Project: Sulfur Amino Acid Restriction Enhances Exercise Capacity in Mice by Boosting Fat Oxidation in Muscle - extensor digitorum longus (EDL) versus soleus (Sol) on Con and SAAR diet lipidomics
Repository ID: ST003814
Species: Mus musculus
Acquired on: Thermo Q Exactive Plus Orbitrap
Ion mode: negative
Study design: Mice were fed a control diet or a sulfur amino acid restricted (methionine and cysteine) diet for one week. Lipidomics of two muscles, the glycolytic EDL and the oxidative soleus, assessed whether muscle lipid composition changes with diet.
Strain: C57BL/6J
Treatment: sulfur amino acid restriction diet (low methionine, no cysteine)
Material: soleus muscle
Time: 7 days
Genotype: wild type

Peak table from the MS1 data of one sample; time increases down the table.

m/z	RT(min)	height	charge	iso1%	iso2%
829.630	10.10	2.4e5	1	50	-
736.229	10.10	2.0e5	-	-	-
482.430	10.10	2.0e5	-	-	-
958.596	10.10	1.7e5	-	-	-
708.429	10.10	1.7e5	-	-	-
253.348	10.10	1.5e5	-	-	-
813.597	10.12	8.4e5	1	63	16
425.400	10.12	6.7e5	1	27	-
953.829	10.12	6.1e5	1	81	38
555.442	10.12	5.9e5	1	34	-
779.589	10.12	4.4e5	1	66	46
511.437	10.12	4.3e5	-	-	-
857.593	10.12	3.8e5	1	56	-
537.452	10.12	3.8e5	1	54	-
806.607	10.12	2.9e5	1	63	-
775.619	10.12	2.9e5	-	-	-
525.452	10.12	2.5e5	1	51	-
405.300	10.12	2.4e5	-	-	-
997.764	10.12	2.4e5	1	70	-
734.954	10.12	2.3e5	1	47	-
479.374	10.12	1.9e5	-	-	-
913.564	10.12	1.7e5	-	-	-
795.590	10.12	1.7e5	-	-	-
852.613	10.12	1.7e5	-	-	-
253.090	10.12	1.7e5	-	-	-
817.630	10.12	1.6e5	-	-	-
423.348	10.12	1.5e5	-	-	-
607.495	10.12	1.4e5	-	-	-
941.829	10.14	8.0e5	1	60	20
495.442	10.14	4.5e5	1	37	-
367.322	10.14	3.7e5	-	-	-
543.442	10.14	3.4e5	-	-	-
567.463	10.14	2.9e5	-	-	-
597.473	10.14	1.8e5	-	-	-
863.446	10.14	1.7e5	1	60	-
484.084	10.14	1.6e5	-	-	-
610.409	10.17	1.3e6	1	37	-
291.233	10.17	5.0e5	1	17	-
335.220	10.17	4.3e5	1	26	-
831.490	10.17	3.0e5	1	51	-
282.244	10.17	2.6e5	-	-	-
319.228	10.17	2.5e5	-	-	-
848.444	10.17	2.3e5	-	-	-
785.448	10.17	2.1e5	1	55	-
505.426	10.17	1.9e5	-	-	-
455.338	10.17	1.6e5	-	-	-
413.306	10.17	1.5e5	-	-	-
499.364	10.19	6.5e5	1	36	-
425.218	10.19	3.1e5	-	-	-
201.802	10.19	2.6e5	-	-	-
641.427	10.21	2.1e5	-	-	-
441.395	10.21	1.6e5	-	-	-
840.539	10.21	1.6e5	-	-	-
421.369	10.24	7.2e5	1	31	-
896.565	10.24	4.0e5	1	54	23
396.356	10.24	1.5e5	-	-	-
938.577	10.26	1.5e5	-	-	-
854.519	10.28	8.2e5	1	50	-
311.259	10.28	2.7e5	-	-	-
846.551	10.28	2.1e5	1	43	-
257.819	10.31	9.4e5	-	-	-
459.361	10.31	6.5e5	1	29	33
505.388	10.31	3.3e5	1	29	-
293.249	10.31	2.2e5	-	-	-
486.380	10.31	1.9e5	-	-	-
940.591	10.31	1.8e5	1	55	-
475.378	10.31	1.5e5	-	-	-
516.391	10.31	1.5e5	-	-	-
323.221	10.33	1.0e6	1	19	-
386.328	10.33	7.8e5	1	24	-
956.587	10.33	6.0e5	1	63	-
335.179	10.33	2.2e5	-	-	-
733.566	10.35	2.6e5	1	41	-
904.557	10.35	1.4e5	1	51	-
757.611	10.38	3.5e5	1	56	-
760.588	10.38	2.9e5	1	57	-
397.332	10.38	2.3e5	-	-	-
931.539	10.38	1.5e5	1	58	-
493.426	10.40	1.3e6	1	35	-
497.291	10.40	6.3e5	1	35	-
439.416	10.40	3.8e5	1	34	-
655.443	10.40	3.3e5	1	41	-
556.422	10.40	2.2e5	1	42	-
283.243	10.42	8.8e5	1	21	-
467.374	10.42	2.3e5	-	-	-
368.316	10.42	1.8e5	-	-	-
409.236	10.45	1.2e6	1	26	-
488.075	10.45	4.5e5	1	29	99
975.547	10.45	3.9e5	1	73	-
655.473	10.45	3.0e5	1	49	-
337.194	10.45	2.6e5	-	-	-
696.426	10.45	2.4e5	1	45	-
963.584	10.45	2.4e5	1	70	-
839.529	10.45	2.0e5	-	-	-
776.620	10.45	1.5e5	-	-	-
491.239	10.45	1.4e5	-	-	-
361.236	10.47	1.3e6	1	21	-
349.158	10.47	1.1e6	1	23	-
461.348	10.47	6.1e5	1	26	-
555.325	10.47	3.5e5	1	40	-
